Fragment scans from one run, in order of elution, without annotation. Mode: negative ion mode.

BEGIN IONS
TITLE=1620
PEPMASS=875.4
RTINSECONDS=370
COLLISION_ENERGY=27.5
728.6 40
741.7 100
742.7 58
743.7 24
754.5 6
813.4 5
END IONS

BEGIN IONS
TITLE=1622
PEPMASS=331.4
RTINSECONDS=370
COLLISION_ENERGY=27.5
313.4 100
314.3 14
END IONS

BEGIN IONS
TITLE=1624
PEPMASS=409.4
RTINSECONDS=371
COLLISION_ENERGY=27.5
335.2 100
336.2 25
391.3 14
392.3 6
END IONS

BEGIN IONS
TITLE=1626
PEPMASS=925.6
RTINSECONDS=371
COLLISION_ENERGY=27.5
487.2 9
663.2 31
664.2 8
837.2 100
838.3 22
863.7 5
903.7 7
END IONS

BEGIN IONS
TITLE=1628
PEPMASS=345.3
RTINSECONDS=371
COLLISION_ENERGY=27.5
313.3 100
314.3 21
331.2 6
END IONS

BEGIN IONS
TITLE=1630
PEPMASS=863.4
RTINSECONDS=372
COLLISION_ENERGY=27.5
540.3 21
708.2 13
714.6 100
715.6 72
716.8 9
740.7 18
741.7 35
742.7 8
799.7 7
800.6 16
801.7 10
822.3 9
823.6 23
824.6 7
END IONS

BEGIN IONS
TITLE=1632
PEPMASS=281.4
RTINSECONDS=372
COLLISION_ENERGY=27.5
82.8 7
176.2 12
188.9 6
190.1 14
237.0 26
248.2 24
251.2 8
252.1 7
261.4 18
262.2 93
263.1 100
264.3 22
265.2 17
281.2 76
END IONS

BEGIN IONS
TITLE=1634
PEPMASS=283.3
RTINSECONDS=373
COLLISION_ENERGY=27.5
83.0 19
109.0 12
135.0 30
159.2 13
161.2 12
163.0 13
174.1 85
187.1 28
189.2 16
199.1 30
263.2 9
265.2 100
266.2 11
283.2 13
END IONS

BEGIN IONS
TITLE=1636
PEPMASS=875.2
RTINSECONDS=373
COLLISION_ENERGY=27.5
728.6 5
741.6 100
742.6 49
743.7 25
END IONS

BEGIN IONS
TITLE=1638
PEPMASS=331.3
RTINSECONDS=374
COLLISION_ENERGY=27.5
313.3 100
314.4 15
END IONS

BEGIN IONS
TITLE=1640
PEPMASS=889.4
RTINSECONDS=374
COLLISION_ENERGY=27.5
311.2 16
708.4 46
709.6 19
726.4 22
740.1 17
740.7 100
741.6 63
766.7 21
767.6 90
768.6 29
811.7 22
825.7 12
826.6 45
827.6 20
END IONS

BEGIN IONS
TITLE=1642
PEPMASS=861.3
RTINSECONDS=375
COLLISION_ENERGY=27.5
419.3 7
579.3 5
581.4 9
713.7 7
714.6 30
727.8 9
739.5 14
770.0 7
798.4 13
799.7 100
800.7 62
801.6 9
829.6 8
859.5 5
END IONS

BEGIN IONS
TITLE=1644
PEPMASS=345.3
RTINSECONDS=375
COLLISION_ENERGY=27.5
313.3 100
314.2 21
331.3 5
END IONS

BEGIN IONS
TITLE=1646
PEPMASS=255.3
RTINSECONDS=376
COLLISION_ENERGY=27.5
169.2 1
184.2 3
193.2 3
210.4 5
211.3 4
223.0 1
227.2 2
228.0 4
236.3 1
237.3 27
238.4 4
255.3 100
END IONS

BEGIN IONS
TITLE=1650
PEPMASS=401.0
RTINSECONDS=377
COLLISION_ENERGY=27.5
294.8 78
295.8 4
401.0 100
END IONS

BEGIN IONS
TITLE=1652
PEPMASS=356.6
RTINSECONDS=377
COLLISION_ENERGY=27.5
294.9 100
310.8 24
312.2 63
313.0 45
335.1 10
336.9 7
END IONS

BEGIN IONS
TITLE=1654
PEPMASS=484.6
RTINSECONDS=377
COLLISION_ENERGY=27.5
379.0 6
400.9 5
440.9 100
END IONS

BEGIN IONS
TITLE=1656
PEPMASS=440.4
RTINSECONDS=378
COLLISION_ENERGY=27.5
378.6 6
394.9 5
400.8 100
419.0 4
END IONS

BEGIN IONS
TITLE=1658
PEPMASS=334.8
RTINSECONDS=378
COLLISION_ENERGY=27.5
294.9 100
295.9 4
END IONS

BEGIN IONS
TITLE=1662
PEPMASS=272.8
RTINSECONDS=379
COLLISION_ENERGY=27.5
228.9 100
END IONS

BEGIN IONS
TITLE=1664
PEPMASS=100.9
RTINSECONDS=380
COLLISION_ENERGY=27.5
56.9 21
100.9 100
END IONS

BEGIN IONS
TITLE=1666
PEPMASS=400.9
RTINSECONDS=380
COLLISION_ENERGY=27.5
294.9 82
356.9 5
377.9 4
382.9 6
392.1 5
400.9 100
END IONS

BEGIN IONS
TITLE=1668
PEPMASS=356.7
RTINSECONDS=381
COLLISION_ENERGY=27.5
273.1 8
288.7 12
295.0 100
310.9 32
312.4 63
313.1 78
316.0 8
328.0 8
333.8 15
334.9 14
339.0 47
346.7 7
347.8 47
356.9 7
END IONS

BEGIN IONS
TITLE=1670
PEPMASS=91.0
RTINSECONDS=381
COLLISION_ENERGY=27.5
59.1 3
70.9 9
88.9 3
91.0 100
END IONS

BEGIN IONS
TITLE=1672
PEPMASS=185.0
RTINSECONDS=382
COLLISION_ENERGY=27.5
68.9 30
89.0 40
89.9 16
96.9 12
115.1 42
126.9 14
140.0 19
141.1 96
148.7 13
156.0 11
157.0 21
165.8 23
167.0 100
185.1 85
END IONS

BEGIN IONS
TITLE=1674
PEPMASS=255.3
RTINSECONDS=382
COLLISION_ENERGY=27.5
210.8 14
236.8 100
237.9 9
255.2 24
END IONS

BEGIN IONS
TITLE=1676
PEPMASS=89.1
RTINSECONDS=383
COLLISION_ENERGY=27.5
88.0 8
89.0 100
END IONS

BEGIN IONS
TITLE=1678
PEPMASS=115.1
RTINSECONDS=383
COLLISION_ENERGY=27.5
59.0 1
70.9 5
86.9 1
96.9 1
114.9 100
END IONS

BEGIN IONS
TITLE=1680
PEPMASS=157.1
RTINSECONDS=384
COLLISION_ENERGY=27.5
95.1 1
99.0 1
111.0 2
112.0 1
113.0 5
116.9 1
124.9 1
126.1 1
127.0 1
128.0 2
129.1 1
138.2 1
139.1 9
157.1 100
END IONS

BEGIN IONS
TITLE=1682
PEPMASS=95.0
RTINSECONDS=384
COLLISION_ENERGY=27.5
94.2 10
94.9 100
END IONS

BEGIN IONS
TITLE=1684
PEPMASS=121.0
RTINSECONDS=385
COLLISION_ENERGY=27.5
77.0 4
121.0 100
END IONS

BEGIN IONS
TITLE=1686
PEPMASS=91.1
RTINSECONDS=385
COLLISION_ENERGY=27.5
59.0 6
60.9 1
70.9 9
88.8 5
90.9 100
END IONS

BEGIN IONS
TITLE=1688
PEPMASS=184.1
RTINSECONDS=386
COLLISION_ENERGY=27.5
69.0 10
89.1 65
101.0 13
109.0 26
120.8 10
137.2 13
139.1 62
140.0 14
141.1 21
155.0 15
165.0 100
166.0 28
167.1 18
175.4 11
END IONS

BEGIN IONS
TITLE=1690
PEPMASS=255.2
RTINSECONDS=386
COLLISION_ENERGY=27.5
211.0 5
236.1 15
236.9 100
237.9 5
245.9 4
255.1 22
END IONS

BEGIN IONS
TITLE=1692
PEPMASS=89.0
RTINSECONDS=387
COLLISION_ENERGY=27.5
87.9 6
88.9 100
END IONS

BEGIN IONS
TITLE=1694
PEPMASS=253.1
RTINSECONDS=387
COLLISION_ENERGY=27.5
208.9 6
231.0 8
234.0 18
234.9 100
235.9 10
252.9 18
END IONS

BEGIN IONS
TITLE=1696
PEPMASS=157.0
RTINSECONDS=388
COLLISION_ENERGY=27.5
58.9 1
71.0 1
95.1 1
112.9 6
114.1 2
114.9 1
137.9 1
139.1 3
140.0 1
157.1 100
END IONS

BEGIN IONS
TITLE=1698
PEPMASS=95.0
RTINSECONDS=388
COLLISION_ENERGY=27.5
94.9 100
END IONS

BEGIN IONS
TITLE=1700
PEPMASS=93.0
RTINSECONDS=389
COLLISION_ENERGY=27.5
93.0 100
END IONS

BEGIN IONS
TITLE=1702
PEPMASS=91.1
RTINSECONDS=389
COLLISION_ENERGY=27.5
59.1 5
71.0 7
89.0 4
91.0 100
END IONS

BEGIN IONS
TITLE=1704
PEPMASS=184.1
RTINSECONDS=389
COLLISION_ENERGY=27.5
57.1 10
89.0 50
93.0 6
109.1 18
114.1 8
121.1 6
139.0 100
140.0 16
141.1 18
153.1 9
154.9 6
164.9 60
166.1 10
166.9 21
END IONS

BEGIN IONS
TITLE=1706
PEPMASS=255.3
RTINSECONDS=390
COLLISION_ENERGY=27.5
236.0 13
236.9 100
237.8 5
244.8 5
246.5 8
255.1 20
END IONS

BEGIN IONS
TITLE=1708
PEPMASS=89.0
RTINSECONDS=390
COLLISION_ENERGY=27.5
88.4 18
89.0 100
END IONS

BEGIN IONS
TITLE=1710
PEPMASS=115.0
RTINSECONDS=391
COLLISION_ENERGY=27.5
71.0 1
96.9 1
115.0 100
END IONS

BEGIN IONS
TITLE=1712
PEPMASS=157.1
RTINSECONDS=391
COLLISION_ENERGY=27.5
70.9 1
95.1 1
98.9 1
100.9 1
113.0 6
114.1 1
124.9 1
138.0 1
138.9 6
157.0 100
END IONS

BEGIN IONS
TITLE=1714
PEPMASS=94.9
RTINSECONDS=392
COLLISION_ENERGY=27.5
65.0 1
76.9 1
94.9 100
END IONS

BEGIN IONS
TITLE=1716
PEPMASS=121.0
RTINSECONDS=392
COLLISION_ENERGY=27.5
77.0 2
92.9 1
121.0 100
END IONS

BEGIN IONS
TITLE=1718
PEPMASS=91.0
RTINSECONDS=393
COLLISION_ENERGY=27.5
58.9 7
71.0 10
89.1 6
90.9 100
END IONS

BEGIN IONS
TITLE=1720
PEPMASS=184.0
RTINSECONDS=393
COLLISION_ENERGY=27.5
57.0 9
89.0 49
92.8 18
109.0 15
123.0 9
139.1 82
139.9 25
140.8 13
154.1 9
155.0 9
155.9 10
164.9 100
166.0 18
176.0 12
END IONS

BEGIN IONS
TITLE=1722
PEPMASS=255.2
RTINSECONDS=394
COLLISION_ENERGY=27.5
195.1 5
210.8 6
235.8 6
236.9 100
238.0 5
245.8 13
246.9 8
255.2 21
END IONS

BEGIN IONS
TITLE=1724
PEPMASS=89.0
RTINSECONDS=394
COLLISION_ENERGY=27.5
87.9 4
89.0 100
END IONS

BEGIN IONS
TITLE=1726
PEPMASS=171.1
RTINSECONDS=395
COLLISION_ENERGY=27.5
75.1 4
82.9 2
101.1 1
102.1 2
108.9 3
112.0 3
115.5 2
124.9 4
127.1 28
138.7 2
141.0 2
152.9 17
153.8 10
171.1 100
END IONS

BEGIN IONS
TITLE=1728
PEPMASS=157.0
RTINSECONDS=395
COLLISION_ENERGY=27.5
99.0 1
111.9 1
113.0 7
128.1 1
138.2 2
139.0 5
157.1 100
END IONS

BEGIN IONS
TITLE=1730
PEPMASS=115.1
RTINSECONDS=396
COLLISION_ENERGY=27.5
70.8 2
97.1 2
115.1 100
END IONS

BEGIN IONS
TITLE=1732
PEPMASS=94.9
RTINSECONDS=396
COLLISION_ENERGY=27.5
65.0 1
76.9 1
94.8 100
END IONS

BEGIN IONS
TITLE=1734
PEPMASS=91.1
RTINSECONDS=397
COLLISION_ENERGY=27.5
59.1 5
70.9 8
89.0 4
91.0 100
END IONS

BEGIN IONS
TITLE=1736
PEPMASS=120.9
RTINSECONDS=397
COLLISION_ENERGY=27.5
77.1 3
93.1 2
101.0 1
121.0 100
END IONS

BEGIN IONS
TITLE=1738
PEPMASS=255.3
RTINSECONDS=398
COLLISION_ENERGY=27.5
210.9 7
233.9 7
236.0 26
236.9 100
238.1 11
245.1 9
246.9 7
247.6 4
255.1 18
END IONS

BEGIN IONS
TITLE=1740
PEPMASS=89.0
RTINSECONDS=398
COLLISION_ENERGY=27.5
88.9 100
END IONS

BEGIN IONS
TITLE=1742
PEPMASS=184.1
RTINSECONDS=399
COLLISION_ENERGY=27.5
68.9 14
88.9 58
91.0 9
101.0 20
123.0 9
127.2 11
136.8 19
139.0 100
140.0 21
141.1 23
152.9 20
154.8 15
165.0 94
166.1 17
END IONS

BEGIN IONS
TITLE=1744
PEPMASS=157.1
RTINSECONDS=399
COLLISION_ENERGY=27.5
98.9 1
101.0 3
111.1 1
112.1 2
113.1 10
128.1 1
138.2 1
139.0 5
157.0 100
END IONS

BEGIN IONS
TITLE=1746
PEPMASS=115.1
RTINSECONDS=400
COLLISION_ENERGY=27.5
71.0 1
114.9 100
END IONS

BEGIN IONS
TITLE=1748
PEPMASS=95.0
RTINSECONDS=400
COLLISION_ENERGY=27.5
94.8 100
END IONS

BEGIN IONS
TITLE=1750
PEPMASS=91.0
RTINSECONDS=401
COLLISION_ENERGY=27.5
59.0 10
71.0 9
88.8 4
90.9 100
END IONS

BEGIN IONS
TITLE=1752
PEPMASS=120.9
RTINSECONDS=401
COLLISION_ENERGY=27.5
76.9 3
120.9 100
END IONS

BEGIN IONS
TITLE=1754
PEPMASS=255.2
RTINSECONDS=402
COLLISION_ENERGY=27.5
192.0 6
194.1 6
211.0 7
233.5 5
235.9 15
236.9 100
238.1 8
241.3 6
243.1 8
245.3 13
245.9 25
247.0 9
255.2 22
END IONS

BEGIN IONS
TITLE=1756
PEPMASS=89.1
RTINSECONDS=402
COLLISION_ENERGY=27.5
87.9 11
88.9 100
END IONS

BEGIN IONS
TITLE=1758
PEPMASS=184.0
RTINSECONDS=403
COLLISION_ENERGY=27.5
88.9 46
93.1 11
97.1 8
100.9 19
108.8 8
112.8 10
125.0 8
139.0 43
140.0 23
141.2 7
153.1 19
155.2 8
165.0 100
166.0 12
END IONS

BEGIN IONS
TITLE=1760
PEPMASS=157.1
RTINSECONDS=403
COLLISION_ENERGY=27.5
75.0 1
98.0 1
99.1 1
100.9 4
111.0 2
113.0 5
117.0 1
138.9 6
157.1 100
END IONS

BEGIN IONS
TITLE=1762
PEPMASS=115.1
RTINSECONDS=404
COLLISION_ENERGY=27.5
71.0 1
84.9 1
96.8 1
114.9 100
END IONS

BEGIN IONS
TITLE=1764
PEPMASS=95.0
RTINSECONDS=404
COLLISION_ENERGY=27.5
94.9 100
END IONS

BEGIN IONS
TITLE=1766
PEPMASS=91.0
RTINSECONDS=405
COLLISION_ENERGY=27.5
59.0 5
70.8 8
88.9 5
90.9 100
END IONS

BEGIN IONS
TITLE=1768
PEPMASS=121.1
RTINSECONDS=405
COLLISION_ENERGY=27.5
77.1 3
93.0 1
120.9 100
END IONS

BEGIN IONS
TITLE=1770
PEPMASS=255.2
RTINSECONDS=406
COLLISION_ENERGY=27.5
193.9 4
211.1 15
227.0 7
235.9 25
236.9 100
238.0 5
240.3 7
246.0 55
247.1 10
255.1 45
END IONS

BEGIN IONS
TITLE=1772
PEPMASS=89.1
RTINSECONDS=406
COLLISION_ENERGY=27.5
88.0 9
89.0 100
END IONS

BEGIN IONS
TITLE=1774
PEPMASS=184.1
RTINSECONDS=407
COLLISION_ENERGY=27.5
68.9 8
88.9 44
100.9 40
109.0 40
121.0 7
125.0 8
137.1 14
139.1 92
140.1 22
141.2 12
151.0 8
153.1 14
165.0 100
166.2 14
END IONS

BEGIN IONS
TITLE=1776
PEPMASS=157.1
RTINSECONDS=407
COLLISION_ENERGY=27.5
95.1 2
101.0 3
101.9 1
112.9 6
115.3 1
128.2 1
129.1 1
138.2 1
139.1 6
157.1 100
END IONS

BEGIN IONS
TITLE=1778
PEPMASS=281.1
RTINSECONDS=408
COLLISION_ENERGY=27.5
105.0 11
110.9 5
152.1 5
179.8 7
186.9 6
208.0 20
237.0 39
258.9 8
262.0 100
263.0 78
264.1 14
265.5 13
271.7 82
272.8 17
END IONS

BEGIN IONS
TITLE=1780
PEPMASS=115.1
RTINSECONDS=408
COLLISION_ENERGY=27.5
71.0 1
96.9 2
115.0 100
END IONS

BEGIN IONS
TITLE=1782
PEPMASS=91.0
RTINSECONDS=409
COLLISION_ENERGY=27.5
59.0 4
70.9 10
89.0 3
91.0 100
END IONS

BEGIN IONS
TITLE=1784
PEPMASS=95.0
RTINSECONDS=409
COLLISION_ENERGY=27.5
94.0 6
94.9 100
END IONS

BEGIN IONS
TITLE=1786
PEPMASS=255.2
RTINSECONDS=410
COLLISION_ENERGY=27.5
141.1 6
211.1 8
219.6 5
234.0 6
236.1 10
236.9 100
237.9 5
245.3 11
255.2 32
END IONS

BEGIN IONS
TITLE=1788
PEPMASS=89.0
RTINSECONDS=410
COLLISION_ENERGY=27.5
88.0 7
88.9 100
END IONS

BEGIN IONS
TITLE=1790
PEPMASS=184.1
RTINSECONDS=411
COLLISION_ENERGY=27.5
69.0 7
72.8 6
88.9 45
100.8 10
109.0 30
122.0 9
125.1 8
139.0 84
140.0 30
141.2 18
153.0 8
155.0 11
164.9 100
166.1 10
END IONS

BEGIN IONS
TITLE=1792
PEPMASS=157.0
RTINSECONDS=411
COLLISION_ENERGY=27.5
101.0 1
111.0 1
112.0 2
113.0 11
118.0 1
126.1 1
128.9 1
137.0 1
138.8 4
157.1 100
END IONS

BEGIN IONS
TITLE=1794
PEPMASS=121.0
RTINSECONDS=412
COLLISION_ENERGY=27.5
76.9 4
121.0 100
END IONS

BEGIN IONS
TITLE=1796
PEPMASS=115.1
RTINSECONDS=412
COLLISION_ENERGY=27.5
71.1 1
84.9 1
97.0 2
115.0 100
END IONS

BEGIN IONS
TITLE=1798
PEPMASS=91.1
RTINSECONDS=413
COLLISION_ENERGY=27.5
59.0 5
71.0 7
89.0 4
91.0 100
END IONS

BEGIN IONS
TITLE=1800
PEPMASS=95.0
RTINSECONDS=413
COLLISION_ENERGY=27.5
94.1 10
94.9 100
END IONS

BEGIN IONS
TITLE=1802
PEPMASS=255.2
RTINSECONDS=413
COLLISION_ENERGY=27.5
137.3 6
192.1 4
211.1 30
212.3 5
236.0 23
237.0 100
237.8 4
245.3 9
246.2 20
255.4 26
END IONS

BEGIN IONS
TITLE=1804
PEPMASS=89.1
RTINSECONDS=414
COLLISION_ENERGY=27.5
87.9 8
88.9 100
END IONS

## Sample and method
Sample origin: Rattus norvegicus
MS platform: Thermo Q Exactive Orbitrap
Material: brain tissue
Method: negative mode, reversed phase C18-PFP
Sample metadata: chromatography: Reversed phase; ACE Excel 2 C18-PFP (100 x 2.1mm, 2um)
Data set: Cocaine administration and withdrawal
Repository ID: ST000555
